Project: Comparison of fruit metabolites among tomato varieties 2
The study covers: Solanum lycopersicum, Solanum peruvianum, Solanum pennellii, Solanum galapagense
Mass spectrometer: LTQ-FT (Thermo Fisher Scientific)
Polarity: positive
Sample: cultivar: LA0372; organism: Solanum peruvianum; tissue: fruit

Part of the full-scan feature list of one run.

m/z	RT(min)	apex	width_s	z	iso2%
1255.539	53.95	8.5e3	36	-	-
1142.662	53.98	8.9e3	40	-	-
266.233	53.98	7.8e3	16	-	-
818.415	54.01	8.0e3	18	-	-
609.309	54.01	4.4e3	27	-	-
744.555	54.04	8.2e3	18	-	-
495.345	54.07	9.8e3	9	-	-
415.198	54.07	9.6e3	25	-	-
490.390	54.14	1.4e4	9	-	-
504.406	54.14	1.0e4	9	-	-
380.040	54.14	1.0e4	82	-	-
610.214	54.17	4.9e3	55	-	-
377.033	54.17	4.5e3	26	-	-
266.233	54.23	1.3e4	48	-	-
381.036	54.26	2.3e4	22	-	-
1101.659	54.29	6.0e3	28	-	-
235.183	54.32	3.4e4	7	-	-
540.938	54.32	6.3e3	24	-	-
1140.660	54.35	4.9e4	616	-	-
800.627	54.38	1.2e4	24	-	-
236.178	54.41	5.5e3	11	-	-
540.604	54.44	8.3e3	22	-	-
381.036	54.48	2.0e4	37	-	-
237.187	54.48	7.1e3	17	-	-
1120.735	54.54	6.7e3	16	-	-
1123.716	54.54	6.1e3	12	-	-
1089.585	54.60	9.4e3	29	-	-
1119.731	54.64	2.0e4	48	-	-
734.029	54.64	1.8e4	26	-	-
815.638	54.64	7.2e3	10	-	-
801.623	54.67	9.3e3	26	-	-
752.509	54.67	6.7e3	18	-	-
810.883	54.67	6.1e3	24	-	-
1167.192	54.70	1.4e4	26	2	-
1428.096	54.74	3.7e4	28	1	36
1322.832	54.74	1.8e4	37	-	-
715.571	54.74	1.4e4	20	-	-
696.543	54.74	1.0e4	28	-	-
1090.300	54.74	1.0e4	24	1	-
540.937	54.74	5.1e3	16	-	-
733.527	54.77	2.4e4	29	1	-
1132.743	54.77	1.4e4	35	1	-
397.267	54.80	3.4e4	31	2	-
1118.729	54.80	2.9e4	45	-	-
714.577	54.80	1.2e4	14	-	-
377.036	54.80	9.0e3	28	-	-
397.262	54.80	4.9e3	24	-	-
1090.804	54.84	1.8e4	26	-	-
1428.033	54.84	1.4e4	20	1	-
1118.687	54.84	9.1e3	14	-	-
1063.628	54.87	1.3e4	10	-	-
736.537	54.90	1.3e4	18	-	-
1323.837	54.90	1.2e4	37	-	-
380.042	54.90	9.1e3	8	-	-
798.506	54.90	8.3e3	16	-	-
236.178	54.94	5.4e3	22	-	-
1168.194	54.97	1.3e4	35	-	-
1064.632	54.97	1.0e4	10	-	-
469.347	54.97	6.9e3	75	-	-
376.023	55.00	6.3e3	36	-	-
376.044	55.03	2.4e4	17	-	-
415.199	55.06	4.5e4	13	-	-
415.450	55.06	2.7e4	10	-	-
612.291	55.06	1.5e4	17	-	-
359.742	55.06	1.1e4	8	-	-
553.588	55.09	1.1e4	16	-	-
540.957	55.09	1.0e4	11	-	-
1080.894	55.11	1.6e4	17	-	-
379.031	55.17	5.2e3	15	-	-
1102.711	55.19	4.9e4	41	-	-
1114.560	55.19	2.8e4	13	2	-
1080.556	55.19	2.4e4	13	-	-
541.616	55.19	2.2e4	8	-	-
539.628	55.19	1.9e4	16	-	-
359.746	55.19	1.6e4	14	-	-
611.277	55.19	1.5e4	16	-	-
269.806	55.19	1.4e4	10	-	-
1101.659	55.19	1.3e4	18	-	-
269.811	55.19	1.2e4	17	-	-
553.253	55.19	1.1e4	19	-	-
810.467	55.19	1.0e4	16	-	-
1101.630	55.19	9.1e3	13	-	-
376.048	55.19	8.4e3	21	-	-
570.327	55.22	2.9e4	21	2	-
267.951	55.22	2.7e4	5	-	-
313.992	55.22	1.9e4	23	-	-
539.618	55.22	1.6e4	30	-	-
539.603	55.22	1.4e4	24	-	-
1081.233	55.22	1.4e4	11	-	-
1361.266	55.22	1.4e4	14	-	-
359.749	55.22	1.4e4	28	-	-
609.241	55.22	1.3e4	11	-	-
312.999	55.27	2.5e4	19	-	-
1218.573	55.30	1.9e4	34	-	-
310.998	55.30	8.7e3	9	-	-
415.450	55.35	1.2e4	14	-	-
610.301	55.37	1.1e4	28	-	-
267.951	55.42	4.7e4	14	-	-
810.880	55.45	2.3e4	14	-	-
415.199	55.48	1.7e4	8	-	-
610.263	55.48	1.6e4	12	-	-
1118.734	55.48	1.2e4	42	-	-
610.315	55.50	8.5e3	42	-	-
810.847	55.50	8.1e3	6	-	-
308.978	55.50	7.3e3	22	-	-
307.991	55.50	7.2e3	8	-	-
1102.627	55.50	6.3e3	12	-	-
308.009	55.50	6.2e3	22	-	-
1217.507	55.53	3.9e3	22	-	-
540.617	55.58	3.5e4	11	-	-
1101.718	55.61	5.2e4	16	-	-
309.992	55.61	1.2e4	13	-	-
1139.673	55.61	9.4e3	13	-	-
415.201	55.61	9.0e3	11	-	-
1360.797	55.61	3.8e3	8	-	-
1361.762	55.63	7.1e3	11	-	-
829.903	55.66	1.9e4	11	-	-
553.935	55.66	1.1e4	23	-	-
541.284	55.66	1.1e4	30	-	-
579.272	55.74	7.7e3	16	-	-
267.947	55.76	5.8e3	45	-	-
553.587	55.79	8.1e3	13	-	-
267.951	55.81	5.3e4	11	-	-
1115.063	55.81	1.6e4	31	-	-
625.276	55.81	1.0e4	17	-	-
553.263	55.84	3.1e4	25	-	-
553.934	55.87	1.1e4	10	-	-
1139.671	55.87	9.7e3	10	-	-
265.951	55.87	6.6e3	20	-	-
379.040	55.89	6.9e3	22	-	-
609.291	55.92	5.0e4	16	-	-
359.753	55.92	9.6e3	11	-	-
821.411	55.97	6.6e3	10	-	-
306.981	55.97	5.7e3	16	-	-
1103.664	56.10	4.0e3	9	-	-
553.253	56.18	1.2e4	23	-	-
612.291	56.18	1.1e4	16	-	-
540.604	56.18	9.7e3	16	-	-
553.266	56.21	5.1e4	54	3	-
811.401	56.21	3.9e4	30	-	-
570.327	56.21	3.6e4	9	-	-
811.903	56.21	1.9e4	11	-	-
415.450	56.21	1.5e4	12	-	-
611.278	56.21	1.3e4	11	-	-
1360.773	56.21	1.2e4	13	2	-
359.742	56.21	9.7e3	11	-	-
812.923	56.21	8.7e3	17	-	-
309.987	56.21	7.6e3	17	-	-
810.466	56.21	7.4e3	44	-	-
611.264	56.21	4.3e3	16	-	-
553.263	56.23	4.7e4	22	3	-
610.298	56.23	2.4e4	8	-	-
269.948	56.23	2.1e4	80	-	-
415.198	56.23	1.9e4	20	-	-
607.268	56.23	1.6e4	19	-	-
609.242	56.23	1.5e4	12	-	-
539.612	56.23	1.3e4	17	-	-
539.629	56.23	1.1e4	46	-	-
1080.558	56.23	1.1e4	47	-	-
641.274	56.23	9.4e3	17	-	-
1217.511	56.23	7.4e3	16	-	-
310.996	56.23	7.2e3	22	-	-
1102.663	56.23	6.7e3	104	-	-
810.848	56.23	5.8e3	12	-	-
267.948	56.23	5.8e3	19	-	-
1139.661	56.26	1.4e4	39	-	-
377.042	56.39	7.9e3	35	-	-
359.751	56.42	8.1e3	16	-	-
609.317	56.42	3.6e3	11	-	-
308.005	56.47	3.3e4	6	-	-
269.812	56.47	9.2e3	22	-	-
379.040	56.47	7.5e3	14	-	-
810.968	56.47	6.5e3	19	-	-
1123.642	56.47	6.2e3	33	-	-
415.450	56.50	1.0e4	11	-	-
1360.770	56.55	7.4e3	10	-	-
265.951	56.55	5.2e3	21	-	-
570.331	56.58	1.8e4	10	-	-
541.286	56.58	7.9e3	13	-	-
553.933	56.63	9.5e3	14	-	-
236.184	56.68	3.4e4	22	-	-
312.999	56.68	1.8e4	32	-	-
1102.696	56.71	5.0e4	8	-	-
810.377	56.73	3.9e4	9	-	-
610.312	56.76	4.0e3	16	-	-
811.436	56.84	1.3e4	13	-	-
309.004	56.92	5.1e4	13	-	-
